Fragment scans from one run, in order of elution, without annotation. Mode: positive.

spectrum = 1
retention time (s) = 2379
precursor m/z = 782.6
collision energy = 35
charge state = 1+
- 502.5 | 16
- 520.4 | 12
- 575.7 | 2
- 597.6 | 4
- 598.6 | 14
- 599.6 | 8
- 603.2 | 6
- 614.6 | 4
- 641.3 | 6
- 677.0 | 2
- 721.8 | 16
- 722.5 | 100
- 723.5 | 40
- 764.4 | 5
$$$$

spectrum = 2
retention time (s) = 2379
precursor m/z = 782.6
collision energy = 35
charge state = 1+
- 447.3 | 28
- 502.6 | 30
- 503.5 | 53
- 521.4 | 24
- 549.6 | 17
- 604.3 | 28
- 615.3 | 18
- 642.7 | 22
- 673.0 | 18
- 685.7 | 23
- 723.4 | 77
- 724.6 | 100
- 750.7 | 24
- 765.5 | 88
$$$$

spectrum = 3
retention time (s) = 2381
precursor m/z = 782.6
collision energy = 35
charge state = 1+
- 502.4 | 10
- 520.5 | 8
- 524.9 | 2
- 566.0 | 1
- 597.9 | 2
- 598.6 | 9
- 599.6 | 8
- 603.4 | 2
- 721.3 | 9
- 722.4 | 100
- 723.5 | 32
- 737.6 | 2
- 764.2 | 1
- 765.8 | 2
$$$$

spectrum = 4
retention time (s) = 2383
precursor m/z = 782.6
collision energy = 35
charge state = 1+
- 465.5 | 1
- 495.0 | 2
- 502.4 | 12
- 520.3 | 7
- 597.3 | 1
- 598.6 | 18
- 599.6 | 7
- 602.9 | 2
- 641.7 | 2
- 721.7 | 23
- 722.4 | 100
- 723.5 | 38
- 764.4 | 4
- 773.1 | 3
$$$$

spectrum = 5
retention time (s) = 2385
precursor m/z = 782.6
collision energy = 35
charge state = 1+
- 441.5 | 2
- 451.2 | 2
- 482.1 | 2
- 501.6 | 3
- 502.6 | 10
- 504.5 | 2
- 520.4 | 8
- 597.5 | 3
- 598.5 | 9
- 599.7 | 8
- 684.6 | 2
- 721.4 | 14
- 722.4 | 100
- 723.5 | 35
$$$$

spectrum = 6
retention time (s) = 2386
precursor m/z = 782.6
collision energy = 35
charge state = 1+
- 502.4 | 45
- 503.7 | 64
- 520.2 | 42
- 547.3 | 44
- 599.5 | 100
- 622.7 | 40
- 643.6 | 53
- 684.5 | 38
- 710.5 | 51
- 724.4 | 86
- 725.5 | 54
- 748.6 | 39
- 766.5 | 67
- 767.4 | 40
$$$$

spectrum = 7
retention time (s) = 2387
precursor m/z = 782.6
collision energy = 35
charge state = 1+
- 395.4 | 2
- 498.9 | 2
- 502.4 | 12
- 520.5 | 9
- 577.4 | 3
- 597.7 | 7
- 598.6 | 20
- 599.6 | 5
- 656.3 | 2
- 683.1 | 2
- 695.3 | 3
- 721.6 | 9
- 722.4 | 100
- 723.5 | 41
$$$$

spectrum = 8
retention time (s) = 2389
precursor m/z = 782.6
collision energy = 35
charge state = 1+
- 478.5 | 2
- 502.4 | 11
- 520.5 | 10
- 525.5 | 2
- 566.5 | 2
- 597.7 | 5
- 598.5 | 18
- 599.5 | 7
- 721.9 | 43
- 722.5 | 100
- 723.5 | 47
- 737.5 | 2
- 763.4 | 3
- 764.5 | 4
$$$$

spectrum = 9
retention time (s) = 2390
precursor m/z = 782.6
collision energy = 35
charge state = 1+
- 502.6 | 83
- 515.5 | 38
- 520.6 | 61
- 521.5 | 86
- 522.3 | 28
- 524.4 | 30
- 643.7 | 100
- 681.5 | 48
- 686.9 | 31
- 725.5 | 64
- 739.6 | 47
- 747.3 | 32
- 765.8 | 58
- 766.8 | 47
$$$$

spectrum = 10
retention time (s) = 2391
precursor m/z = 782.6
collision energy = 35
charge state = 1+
- 478.6 | 1
- 502.5 | 8
- 520.4 | 12
- 597.4 | 2
- 598.5 | 12
- 599.7 | 5
- 641.6 | 2
- 670.4 | 2
- 684.7 | 2
- 721.7 | 14
- 722.4 | 100
- 723.5 | 31
- 763.8 | 3
- 764.7 | 3
$$$$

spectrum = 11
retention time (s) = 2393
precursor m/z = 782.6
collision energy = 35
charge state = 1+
- 465.4 | 2
- 502.4 | 8
- 520.5 | 7
- 541.4 | 2
- 576.7 | 2
- 597.5 | 3
- 598.6 | 12
- 599.6 | 8
- 684.7 | 1
- 722.3 | 100
- 723.5 | 31
- 736.4 | 2
- 763.7 | 2
- 764.5 | 1
$$$$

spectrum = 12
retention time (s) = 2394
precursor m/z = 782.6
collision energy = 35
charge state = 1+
- 445.4 | 19
- 502.5 | 65
- 503.5 | 39
- 520.5 | 32
- 521.3 | 27
- 523.3 | 18
- 598.4 | 18
- 600.6 | 38
- 605.6 | 19
- 642.3 | 33
- 722.8 | 52
- 723.5 | 100
- 724.6 | 67
- 765.2 | 59
$$$$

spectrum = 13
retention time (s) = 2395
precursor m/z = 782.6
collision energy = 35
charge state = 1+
- 479.5 | 2
- 502.5 | 12
- 520.4 | 8
- 576.6 | 1
- 597.7 | 1
- 598.6 | 12
- 599.6 | 9
- 622.5 | 2
- 628.3 | 1
- 721.7 | 10
- 722.4 | 100
- 723.5 | 35
- 763.7 | 2
- 764.8 | 2
$$$$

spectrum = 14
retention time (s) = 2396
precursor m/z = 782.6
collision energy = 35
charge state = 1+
- 461.5 | 49
- 502.4 | 70
- 503.5 | 45
- 504.3 | 49
- 520.5 | 100
- 522.3 | 81
- 566.5 | 40
- 589.5 | 26
- 599.5 | 56
- 643.7 | 79
- 724.3 | 98
- 748.4 | 59
- 761.6 | 28
- 766.2 | 40
$$$$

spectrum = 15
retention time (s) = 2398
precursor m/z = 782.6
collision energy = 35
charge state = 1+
- 502.6 | 10
- 520.4 | 6
- 525.3 | 2
- 576.1 | 2
- 589.0 | 2
- 597.5 | 2
- 598.5 | 10
- 599.5 | 5
- 695.5 | 2
- 721.2 | 12
- 722.5 | 100
- 723.5 | 31
- 739.6 | 1
- 764.4 | 2
$$$$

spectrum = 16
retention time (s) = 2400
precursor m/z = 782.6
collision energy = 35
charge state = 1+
- 472.7 | 2
- 478.6 | 3
- 502.5 | 10
- 520.4 | 8
- 525.7 | 3
- 576.7 | 2
- 597.7 | 3
- 598.6 | 15
- 599.7 | 4
- 614.5 | 2
- 721.7 | 22
- 722.5 | 100
- 723.4 | 27
- 761.3 | 2
$$$$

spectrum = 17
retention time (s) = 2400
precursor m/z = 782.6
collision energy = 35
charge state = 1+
- 503.5 | 100
- 504.4 | 73
- 520.5 | 31
- 521.5 | 25
- 522.4 | 89
- 599.6 | 75
- 643.7 | 89
- 686.4 | 31
- 687.3 | 42
- 724.3 | 24
- 738.2 | 45
- 741.8 | 69
- 766.4 | 86
- 767.2 | 29
$$$$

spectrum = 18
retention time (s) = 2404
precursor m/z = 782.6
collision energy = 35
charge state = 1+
- 502.5 | 8
- 520.4 | 7
- 585.9 | 1
- 597.4 | 2
- 598.5 | 14
- 599.5 | 7
- 620.3 | 1
- 683.7 | 1
- 721.6 | 12
- 722.5 | 100
- 723.5 | 36
- 765.0 | 2
$$$$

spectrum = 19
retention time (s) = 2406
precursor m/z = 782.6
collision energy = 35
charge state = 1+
- 502.4 | 10
- 520.2 | 4
- 598.5 | 8
- 599.7 | 6
- 620.5 | 1
- 641.5 | 1
- 690.9 | 2
- 721.4 | 10
- 722.4 | 100
- 723.5 | 37
- 736.8 | 1
- 737.6 | 2
- 763.2 | 2
- 764.4 | 3
$$$$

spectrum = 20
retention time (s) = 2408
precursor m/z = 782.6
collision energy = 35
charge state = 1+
- 403.3 | 3
- 501.4 | 1
- 502.5 | 8
- 515.3 | 3
- 516.3 | 1
- 520.4 | 6
- 573.4 | 1
- 597.9 | 6
- 598.6 | 9
- 599.4 | 5
- 684.8 | 1
- 721.7 | 14
- 722.5 | 100
- 723.4 | 26
$$$$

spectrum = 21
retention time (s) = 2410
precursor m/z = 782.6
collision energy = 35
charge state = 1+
- 385.3 | 3
- 502.6 | 12
- 515.3 | 8
- 516.4 | 4
- 520.3 | 10
- 598.6 | 19
- 599.6 | 6
- 641.0 | 3
- 683.8 | 3
- 684.7 | 3
- 721.6 | 15
- 722.4 | 100
- 723.5 | 45
- 764.0 | 4
$$$$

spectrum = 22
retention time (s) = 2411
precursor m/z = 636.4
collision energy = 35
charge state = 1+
- 495.4 | 16
- 618.4 | 100
$$$$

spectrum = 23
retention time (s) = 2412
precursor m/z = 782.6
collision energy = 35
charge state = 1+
- 502.5 | 15
- 515.2 | 21
- 516.4 | 14
- 520.5 | 24
- 598.1 | 14
- 598.8 | 7
- 599.6 | 11
- 610.5 | 6
- 627.4 | 4
- 692.3 | 6
- 721.0 | 9
- 722.4 | 100
- 723.5 | 54
- 764.7 | 6
$$$$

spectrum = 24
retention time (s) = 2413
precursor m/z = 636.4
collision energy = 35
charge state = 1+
- 495.5 | 15
- 618.4 | 100
$$$$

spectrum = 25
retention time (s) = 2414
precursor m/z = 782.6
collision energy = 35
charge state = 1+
- 396.2 | 2
- 403.3 | 2
- 502.6 | 9
- 515.3 | 8
- 516.2 | 3
- 520.5 | 5
- 575.8 | 2
- 598.6 | 10
- 599.6 | 11
- 676.9 | 2
- 722.4 | 100
- 723.4 | 46
- 754.6 | 2
- 763.7 | 3
$$$$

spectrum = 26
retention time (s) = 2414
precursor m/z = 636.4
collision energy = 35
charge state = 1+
- 495.5 | 16
- 618.4 | 100
$$$$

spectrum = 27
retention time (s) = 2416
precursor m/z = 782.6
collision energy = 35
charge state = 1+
- 254.8 | 1
- 502.5 | 9
- 506.6 | 1
- 515.2 | 6
- 520.5 | 7
- 576.8 | 2
- 597.6 | 3
- 598.5 | 15
- 599.4 | 4
- 641.7 | 1
- 721.7 | 16
- 722.4 | 100
- 723.4 | 29
- 747.0 | 1
$$$$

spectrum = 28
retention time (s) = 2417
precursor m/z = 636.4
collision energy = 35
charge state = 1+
- 495.5 | 16
- 618.4 | 100
$$$$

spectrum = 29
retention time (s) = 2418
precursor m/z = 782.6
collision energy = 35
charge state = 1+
- 467.3 | 2
- 499.9 | 2
- 502.5 | 13
- 520.3 | 10
- 590.7 | 3
- 598.6 | 12
- 599.5 | 3
- 607.8 | 3
- 721.7 | 25
- 722.5 | 100
- 723.5 | 43
- 738.6 | 2
- 746.7 | 3
- 764.4 | 5
$$$$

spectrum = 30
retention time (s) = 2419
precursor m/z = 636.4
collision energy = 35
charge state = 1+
- 495.5 | 15
- 618.4 | 100
$$$$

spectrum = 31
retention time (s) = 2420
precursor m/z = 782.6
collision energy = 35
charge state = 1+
- 502.5 | 5
- 515.4 | 1
- 520.5 | 4
- 576.5 | 2
- 598.0 | 3
- 598.6 | 8
- 599.5 | 4
- 641.2 | 1
- 722.4 | 100
- 723.5 | 22
- 764.4 | 1
$$$$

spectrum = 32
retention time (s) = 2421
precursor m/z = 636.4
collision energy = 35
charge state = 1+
- 495.5 | 16
- 618.5 | 100
$$$$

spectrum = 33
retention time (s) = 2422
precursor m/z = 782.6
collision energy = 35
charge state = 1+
- 488.4 | 2
- 501.3 | 2
- 502.5 | 12
- 520.5 | 7
- 525.2 | 3
- 597.8 | 4
- 598.6 | 17
- 599.5 | 11
- 641.6 | 2
- 684.3 | 4
- 721.6 | 12
- 722.4 | 100
- 723.4 | 30
- 727.1 | 2
$$$$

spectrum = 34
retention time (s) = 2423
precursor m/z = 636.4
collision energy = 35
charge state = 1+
- 495.6 | 16
- 618.4 | 100
$$$$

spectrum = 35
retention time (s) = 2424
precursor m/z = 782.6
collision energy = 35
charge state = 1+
- 502.5 | 9
- 515.4 | 1
- 520.4 | 6
- 597.7 | 4
- 598.6 | 15
- 599.5 | 6
- 641.5 | 3
- 695.3 | 1
- 719.4 | 2
- 721.8 | 34
- 722.5 | 100
- 723.6 | 22
- 764.7 | 2
$$$$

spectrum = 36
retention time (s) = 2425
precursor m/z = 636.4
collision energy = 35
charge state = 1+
- 495.4 | 14
- 618.4 | 100
$$$$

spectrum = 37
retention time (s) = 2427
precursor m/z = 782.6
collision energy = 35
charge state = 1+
- 502.5 | 9
- 520.4 | 8
- 551.0 | 2
- 559.5 | 2
- 576.6 | 3
- 597.5 | 2
- 598.5 | 15
- 599.6 | 9
- 641.4 | 2
- 721.7 | 15
- 722.4 | 100
- 723.5 | 34
- 736.1 | 2
- 764.5 | 3
$$$$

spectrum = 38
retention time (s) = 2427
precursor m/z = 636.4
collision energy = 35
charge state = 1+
- 495.4 | 16
- 618.4 | 100
$$$$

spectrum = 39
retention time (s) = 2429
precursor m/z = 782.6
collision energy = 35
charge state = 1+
- 466.7 | 1
- 501.3 | 2
- 502.6 | 7
- 520.5 | 5
- 525.5 | 3
- 597.9 | 3
- 598.6 | 8
- 599.6 | 7
- 641.9 | 2
- 684.0 | 1
- 721.8 | 23
- 722.5 | 100
- 723.4 | 34
- 764.5 | 4
$$$$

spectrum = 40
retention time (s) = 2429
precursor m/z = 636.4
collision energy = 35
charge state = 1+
- 495.5 | 16
- 618.4 | 100
$$$$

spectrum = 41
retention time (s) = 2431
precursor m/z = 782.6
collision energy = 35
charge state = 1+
- 502.5 | 11
- 520.4 | 4
- 575.7 | 1
- 597.5 | 2
- 598.5 | 13
- 599.7 | 7
- 641.5 | 3
- 684.7 | 1
- 722.3 | 100
- 723.5 | 28
- 763.5 | 1
- 764.6 | 2
$$$$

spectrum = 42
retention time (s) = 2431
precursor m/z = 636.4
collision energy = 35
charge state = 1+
- 234.3 | 1
- 495.5 | 15
- 618.5 | 100
$$$$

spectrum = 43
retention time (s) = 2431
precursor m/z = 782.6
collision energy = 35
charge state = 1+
- 384.3 | 15
- 502.5 | 29
- 503.5 | 27
- 520.4 | 12
- 521.5 | 12
- 600.5 | 18
- 653.2 | 13
- 722.6 | 12
- 723.5 | 22
- 724.4 | 100
- 725.0 | 14
- 751.4 | 19
- 765.6 | 26
- 773.1 | 13
$$$$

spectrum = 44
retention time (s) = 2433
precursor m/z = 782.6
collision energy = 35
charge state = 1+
- 502.4 | 11
- 520.4 | 8
- 524.6 | 1
- 576.5 | 1
- 597.6 | 5
- 598.6 | 12
- 599.6 | 5
- 641.3 | 1
- 721.7 | 14
- 722.5 | 100
- 723.5 | 28
- 764.3 | 2
$$$$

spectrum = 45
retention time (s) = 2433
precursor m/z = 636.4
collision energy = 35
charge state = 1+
- 233.2 | 2
- 234.2 | 3
- 235.3 | 1
- 416.5 | 1
- 495.5 | 14
- 536.4 | 1
- 618.4 | 100
$$$$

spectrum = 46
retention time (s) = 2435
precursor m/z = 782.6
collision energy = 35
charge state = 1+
- 385.4 | 2
- 502.5 | 8
- 520.5 | 7
- 585.7 | 1
- 597.9 | 5
- 598.6 | 13
- 599.6 | 3
- 635.9 | 1
- 683.6 | 1
- 721.6 | 17
- 722.5 | 100
- 723.4 | 29
- 763.6 | 1
- 764.4 | 2
$$$$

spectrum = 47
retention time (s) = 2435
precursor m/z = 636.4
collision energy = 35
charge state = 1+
- 233.2 | 2
- 234.2 | 3
- 235.2 | 2
- 415.5 | 1
- 416.6 | 1
- 495.4 | 14
- 536.5 | 1
- 537.5 | 1
- 618.4 | 100
$$$$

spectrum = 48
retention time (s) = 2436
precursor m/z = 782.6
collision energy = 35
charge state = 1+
- 347.3 | 9
- 451.2 | 10
- 502.5 | 35
- 503.6 | 23
- 520.5 | 20
- 521.4 | 21
- 600.4 | 30
- 640.6 | 12
- 653.2 | 8
- 687.6 | 15
- 698.5 | 9
- 722.3 | 25
- 723.4 | 100
- 724.4 | 63
$$$$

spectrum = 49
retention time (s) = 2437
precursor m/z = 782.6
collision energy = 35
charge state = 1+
- 502.4 | 11
- 520.5 | 2
- 572.7 | 1
- 576.3 | 1
- 598.6 | 9
- 599.5 | 2
- 677.7 | 2
- 687.1 | 1
- 722.4 | 100
- 723.5 | 30
- 726.7 | 1
- 751.0 | 2
- 763.7 | 1
- 764.4 | 1
$$$$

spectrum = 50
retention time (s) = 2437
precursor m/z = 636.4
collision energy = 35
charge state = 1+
- 233.2 | 2
- 234.2 | 3
- 235.3 | 1
- 415.5 | 1
- 495.5 | 14
- 537.5 | 1
- 618.4 | 100
$$$$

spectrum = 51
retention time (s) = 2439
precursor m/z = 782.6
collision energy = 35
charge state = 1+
- 432.2 | 2
- 502.5 | 8
- 520.6 | 7
- 576.4 | 2
- 597.6 | 2
- 598.7 | 12
- 599.5 | 8
- 615.1 | 2
- 634.2 | 2
- 722.4 | 100
- 723.5 | 35
- 750.5 | 1
- 752.6 | 1
- 764.1 | 3
$$$$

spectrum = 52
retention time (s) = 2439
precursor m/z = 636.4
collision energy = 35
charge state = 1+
- 233.4 | 2
- 234.2 | 2
- 235.2 | 1
- 495.4 | 15
- 537.5 | 1
- 618.4 | 100
$$$$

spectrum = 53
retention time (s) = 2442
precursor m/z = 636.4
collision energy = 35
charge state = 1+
- 233.2 | 1
- 234.3 | 2
- 416.5 | 1
- 495.5 | 14
- 536.4 | 1
- 538.5 | 1
- 618.4 | 100
$$$$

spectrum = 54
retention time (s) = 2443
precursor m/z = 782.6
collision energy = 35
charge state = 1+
- 465.2 | 1
- 502.5 | 15
- 520.5 | 9
- 525.5 | 2
- 576.0 | 1
- 597.4 | 3
- 598.5 | 14
- 599.6 | 4
- 610.5 | 2
- 620.0 | 2
- 641.6 | 2
- 721.8 | 20
- 722.5 | 100
- 723.5 | 26
$$$$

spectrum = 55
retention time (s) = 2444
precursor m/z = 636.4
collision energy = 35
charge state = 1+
- 234.3 | 1
- 495.5 | 14
- 618.4 | 100
$$$$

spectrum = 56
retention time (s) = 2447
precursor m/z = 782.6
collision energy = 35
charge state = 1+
- 442.2 | 1
- 446.4 | 1
- 502.4 | 15
- 520.5 | 7
- 584.7 | 1
- 598.4 | 11
- 599.6 | 7
- 641.8 | 2
- 719.1 | 1
- 722.4 | 100
- 723.4 | 29
- 732.3 | 1
- 764.2 | 2
$$$$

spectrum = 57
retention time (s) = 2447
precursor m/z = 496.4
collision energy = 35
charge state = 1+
- 354.5 | 43
- 355.5 | 100
- 356.4 | 34
- 357.5 | 6
- 479.3 | 4
- 480.4 | 6
$$$$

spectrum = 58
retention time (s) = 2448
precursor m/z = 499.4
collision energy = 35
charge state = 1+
- 355.5 | 36
- 356.4 | 100
- 357.4 | 24
- 358.4 | 3
- 480.4 | 3
- 481.3 | 6
$$$$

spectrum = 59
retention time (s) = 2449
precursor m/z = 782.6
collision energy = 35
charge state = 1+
- 502.4 | 10
- 520.4 | 5
- 597.8 | 3
- 598.5 | 12
- 599.5 | 4
- 687.6 | 1
- 721.5 | 13
- 722.5 | 100
- 723.5 | 32
- 763.5 | 1
- 764.5 | 1
$$$$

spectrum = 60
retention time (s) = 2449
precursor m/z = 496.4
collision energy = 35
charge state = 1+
- 354.5 | 46
- 355.5 | 100
- 356.5 | 32
- 357.5 | 5
- 479.3 | 4
- 480.3 | 5
$$$$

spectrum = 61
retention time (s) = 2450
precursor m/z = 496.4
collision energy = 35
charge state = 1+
- 353.4 | 32
- 354.4 | 100
- 355.4 | 45
- 356.4 | 12
- 478.4 | 5
- 479.3 | 7
$$$$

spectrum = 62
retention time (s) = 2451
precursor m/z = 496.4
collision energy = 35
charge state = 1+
- 354.4 | 37
- 355.4 | 100
- 356.4 | 35
- 357.5 | 7
- 479.3 | 4
- 480.4 | 6
$$$$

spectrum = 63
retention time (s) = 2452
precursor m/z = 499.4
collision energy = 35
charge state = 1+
- 355.4 | 29
- 356.4 | 100
- 357.4 | 24
- 358.4 | 3
- 480.3 | 2
- 481.4 | 6
$$$$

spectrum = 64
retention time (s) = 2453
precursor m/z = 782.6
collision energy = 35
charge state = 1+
- 349.3 | 4
- 457.3 | 6
- 502.4 | 27
- 503.3 | 9
- 520.3 | 24
- 521.4 | 21
- 599.3 | 18
- 611.7 | 10
- 671.8 | 5
- 723.3 | 100
- 724.0 | 12
- 724.7 | 11
- 737.5 | 5
- 765.4 | 11
$$$$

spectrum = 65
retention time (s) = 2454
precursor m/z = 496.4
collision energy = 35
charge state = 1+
- 354.5 | 28
- 355.4 | 100
- 356.4 | 41
- 357.5 | 7
- 479.5 | 3
- 480.4 | 6
$$$$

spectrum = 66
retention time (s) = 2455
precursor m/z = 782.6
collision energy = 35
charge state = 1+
- 502.5 | 14
- 520.4 | 10
- 574.9 | 2
- 578.1 | 3
- 597.4 | 2
- 598.5 | 16
- 599.6 | 3
- 656.5 | 3
- 684.0 | 2
- 721.3 | 12
- 722.4 | 100
- 723.4 | 42
- 739.7 | 2
- 764.6 | 3
$$$$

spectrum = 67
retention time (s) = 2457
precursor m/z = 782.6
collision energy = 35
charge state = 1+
- 324.1 | 2
- 461.5 | 2
- 502.5 | 14
- 520.4 | 8
- 576.5 | 2
- 597.6 | 5
- 598.6 | 16
- 599.5 | 6
- 641.8 | 2
- 721.7 | 21
- 722.4 | 100
- 723.5 | 35
- 764.1 | 3
- 773.4 | 2
$$$$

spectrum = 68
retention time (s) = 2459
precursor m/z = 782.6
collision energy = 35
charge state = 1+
- 502.5 | 14
- 520.6 | 7
- 525.4 | 2
- 575.5 | 2
- 576.5 | 2
- 597.8 | 6
- 598.5 | 12
- 599.6 | 7
- 722.0 | 37
- 722.6 | 100
- 723.4 | 37
- 736.9 | 2
- 763.4 | 4
- 765.0 | 2
$$$$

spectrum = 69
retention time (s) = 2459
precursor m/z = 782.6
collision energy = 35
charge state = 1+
- 475.8 | 9
- 502.5 | 45
- 503.6 | 34
- 520.3 | 16
- 521.3 | 17
- 563.4 | 9
- 599.7 | 21
- 616.1 | 13
- 643.0 | 11
- 684.4 | 15
- 719.6 | 9
- 723.3 | 100
- 724.5 | 98
- 750.9 | 12
$$$$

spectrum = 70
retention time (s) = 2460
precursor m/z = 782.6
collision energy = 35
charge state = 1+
- 478.3 | 60
- 502.5 | 100
- 504.5 | 79
- 520.4 | 70
- 522.3 | 76
- 599.6 | 46
- 615.1 | 47
- 643.6 | 51
- 672.7 | 47
- 724.3 | 40
- 725.3 | 46
- 760.9 | 37
- 765.7 | 38
- 766.8 | 64
$$$$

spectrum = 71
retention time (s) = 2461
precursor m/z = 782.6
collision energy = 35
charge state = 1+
- 410.2 | 2
- 502.4 | 8
- 520.4 | 10
- 524.2 | 2
- 543.4 | 2
- 576.7 | 2
- 597.8 | 5
- 598.5 | 11
- 599.6 | 6
- 641.4 | 2
- 721.3 | 11
- 722.5 | 100
- 723.5 | 28
- 763.5 | 2
$$$$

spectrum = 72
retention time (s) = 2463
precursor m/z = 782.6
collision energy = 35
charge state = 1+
- 502.5 | 18
- 520.4 | 10
- 575.8 | 1
- 597.6 | 1
- 598.6 | 14
- 599.6 | 7
- 614.6 | 1
- 641.8 | 2
- 642.5 | 1
- 721.8 | 16
- 722.5 | 100
- 723.4 | 36
- 732.7 | 1
- 763.4 | 1
$$$$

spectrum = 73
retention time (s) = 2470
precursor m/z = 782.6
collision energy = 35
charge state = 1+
- 502.5 | 53
- 503.5 | 100
- 504.4 | 81
- 520.2 | 28
- 522.3 | 62
- 524.4 | 29
- 599.4 | 64
- 601.6 | 44
- 643.5 | 49
- 655.5 | 29
- 724.5 | 92
- 752.7 | 39
- 766.8 | 50
- 767.6 | 30
$$$$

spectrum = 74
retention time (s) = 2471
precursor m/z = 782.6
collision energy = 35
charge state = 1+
- 502.6 | 8
- 520.5 | 7
- 524.4 | 2
- 575.5 | 2
- 597.6 | 3
- 598.6 | 13
- 599.7 | 5
- 641.5 | 2
- 683.8 | 2
- 721.3 | 9
- 722.4 | 100
- 723.5 | 26
- 763.9 | 3
- 764.5 | 2
$$$$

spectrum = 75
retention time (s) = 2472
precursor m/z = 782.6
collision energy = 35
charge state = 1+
- 502.3 | 100
- 503.4 | 58
- 504.5 | 36
- 520.3 | 61
- 521.5 | 37
- 634.9 | 29
- 643.7 | 32
- 707.3 | 31
- 724.4 | 61
- 725.7 | 33
- 748.6 | 38
- 752.5 | 43
- 766.6 | 28
- 767.2 | 33
$$$$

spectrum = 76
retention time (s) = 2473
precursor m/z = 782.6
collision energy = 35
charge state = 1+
- 502.4 | 15
- 520.3 | 10
- 573.7 | 2
- 575.4 | 3
- 597.8 | 6
- 598.6 | 16
- 599.5 | 5
- 683.2 | 2
- 704.7 | 2
- 721.8 | 39
- 722.5 | 100
- 723.5 | 30
- 763.6 | 3
- 764.6 | 4
$$$$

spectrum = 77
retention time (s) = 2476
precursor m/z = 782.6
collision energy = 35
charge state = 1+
- 478.6 | 28
- 502.3 | 68
- 503.4 | 41
- 504.4 | 42
- 520.6 | 74
- 521.5 | 47
- 599.6 | 44
- 612.7 | 25
- 643.6 | 73
- 724.5 | 82
- 725.5 | 21
- 741.2 | 35
- 766.1 | 100
- 766.9 | 29
$$$$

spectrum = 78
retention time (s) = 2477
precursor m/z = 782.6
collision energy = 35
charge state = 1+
- 502.4 | 7
- 520.4 | 6
- 525.4 | 1
- 576.2 | 3
- 576.8 | 1
- 597.6 | 2
- 598.5 | 5
- 599.6 | 4
- 722.3 | 100
- 723.4 | 20
- 724.2 | 1
- 763.8 | 1
$$$$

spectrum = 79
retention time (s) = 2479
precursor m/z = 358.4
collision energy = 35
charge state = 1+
- 102.1 | 1
- 106.1 | 4
- 295.2 | 1
- 296.5 | 1
- 314.5 | 6
- 340.5 | 100
$$$$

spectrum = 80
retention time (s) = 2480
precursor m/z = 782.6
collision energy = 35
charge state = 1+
- 502.5 | 48
- 503.5 | 97
- 520.5 | 41
- 521.4 | 42
- 605.4 | 21
- 611.4 | 31
- 685.6 | 16
- 722.8 | 72
- 723.6 | 44
- 724.5 | 100
- 737.0 | 24
- 737.7 | 16
- 751.8 | 15
- 759.2 | 17
$$$$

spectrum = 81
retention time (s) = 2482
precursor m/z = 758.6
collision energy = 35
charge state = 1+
- 439.9 | 33
- 495.7 | 33
- 496.5 | 77
- 500.4 | 39
- 502.7 | 100
- 520.3 | 32
- 573.7 | 58
- 599.8 | 56
- 651.6 | 39
- 695.6 | 49
- 697.1 | 57
- 722.4 | 35
- 739.5 | 60
- 740.5 | 51
$$$$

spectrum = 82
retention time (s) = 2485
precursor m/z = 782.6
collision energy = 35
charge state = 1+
- 467.5 | 2
- 502.4 | 10
- 520.4 | 7
- 574.8 | 3
- 576.6 | 2
- 597.6 | 4
- 598.5 | 11
- 599.4 | 4
- 654.1 | 3
- 721.4 | 8
- 722.4 | 100
- 723.5 | 28
- 736.8 | 2
- 764.6 | 2
$$$$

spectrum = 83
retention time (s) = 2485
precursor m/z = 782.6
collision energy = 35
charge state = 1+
- 407.4 | 22
- 502.5 | 44
- 503.6 | 65
- 507.7 | 24
- 508.7 | 18
- 520.3 | 39
- 521.7 | 19
- 598.5 | 20
- 611.6 | 19
- 612.7 | 25
- 712.5 | 20
- 723.5 | 98
- 724.4 | 100
- 765.5 | 32
$$$$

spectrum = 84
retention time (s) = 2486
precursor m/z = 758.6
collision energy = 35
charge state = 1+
- 478.3 | 86
- 479.8 | 25
- 496.6 | 100
- 502.7 | 58
- 573.6 | 31
- 585.4 | 29
- 599.4 | 36
- 600.6 | 27
- 650.1 | 30
- 676.5 | 26
- 712.8 | 26
- 726.9 | 22
- 739.5 | 42
- 740.2 | 35
$$$$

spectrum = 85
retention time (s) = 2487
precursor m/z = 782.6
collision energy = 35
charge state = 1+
- 440.3 | 2
- 477.4 | 3
- 502.3 | 13
- 520.4 | 12
- 521.0 | 2
- 525.5 | 2
- 597.8 | 2
- 598.6 | 15
- 599.6 | 4
- 641.4 | 2
- 721.6 | 20
- 722.5 | 100
- 723.6 | 35
- 764.1 | 2
$$$$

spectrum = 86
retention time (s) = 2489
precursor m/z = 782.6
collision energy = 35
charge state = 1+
- 503.4 | 44
- 520.4 | 11
- 521.3 | 26
- 537.2 | 13
- 544.4 | 9
- 600.5 | 16
- 611.8 | 8
- 626.9 | 9
- 642.6 | 19
- 685.5 | 22
- 722.7 | 13
- 724.3 | 100
- 725.4 | 9
- 765.5 | 24
$$$$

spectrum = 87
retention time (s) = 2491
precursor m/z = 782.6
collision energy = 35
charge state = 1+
- 478.5 | 27
- 502.6 | 100
- 503.4 | 82
- 521.5 | 30
- 522.6 | 30
- 575.7 | 19
- 636.7 | 20
- 643.5 | 25
- 661.1 | 35
- 696.7 | 21
- 723.9 | 57
- 725.0 | 32
- 725.6 | 25
- 776.0 | 27
$$$$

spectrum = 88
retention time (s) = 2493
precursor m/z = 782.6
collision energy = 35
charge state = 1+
- 270.2 | 3
- 502.3 | 12
- 520.5 | 7
- 576.7 | 3
- 589.4 | 2
- 597.5 | 4
- 598.5 | 12
- 599.5 | 6
- 641.7 | 2
- 642.9 | 2
- 683.9 | 3
- 722.4 | 100
- 723.5 | 29
- 764.6 | 4
$$$$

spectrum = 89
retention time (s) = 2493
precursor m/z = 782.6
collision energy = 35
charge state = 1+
- 395.5 | 26
- 502.6 | 52
- 503.5 | 100
- 520.4 | 46
- 521.4 | 46
- 600.5 | 29
- 609.7 | 21
- 643.8 | 21
- 683.8 | 26
- 722.1 | 24
- 722.9 | 23
- 724.0 | 97
- 724.6 | 87
- 765.8 | 26
$$$$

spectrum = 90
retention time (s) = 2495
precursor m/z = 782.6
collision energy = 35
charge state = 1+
- 455.4 | 2
- 487.4 | 3
- 502.5 | 10
- 520.5 | 9
- 597.2 | 3
- 597.9 | 2
- 598.7 | 13
- 599.8 | 4
- 610.3 | 3
- 721.7 | 15
- 722.4 | 100
- 723.4 | 31
- 763.6 | 4
- 764.5 | 2
$$$$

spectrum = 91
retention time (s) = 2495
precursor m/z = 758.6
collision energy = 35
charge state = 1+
- 478.2 | 30
- 479.6 | 24
- 496.5 | 78
- 497.5 | 77
- 502.7 | 100
- 503.6 | 76
- 519.6 | 23
- 521.4 | 37
- 619.5 | 77
- 655.3 | 26
- 662.8 | 42
- 700.8 | 29
- 741.7 | 23
- 742.7 | 23
$$$$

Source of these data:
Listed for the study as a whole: Medicago truncatula, blank sample
MS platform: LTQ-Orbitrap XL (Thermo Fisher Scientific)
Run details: treatment: 13C-labeled; cultivar: Jemalong A17; organism: Medicago truncatula; tissue: shoot
Study: Medicago truncatula shoot metabolite analysis using stable isotopes
Repository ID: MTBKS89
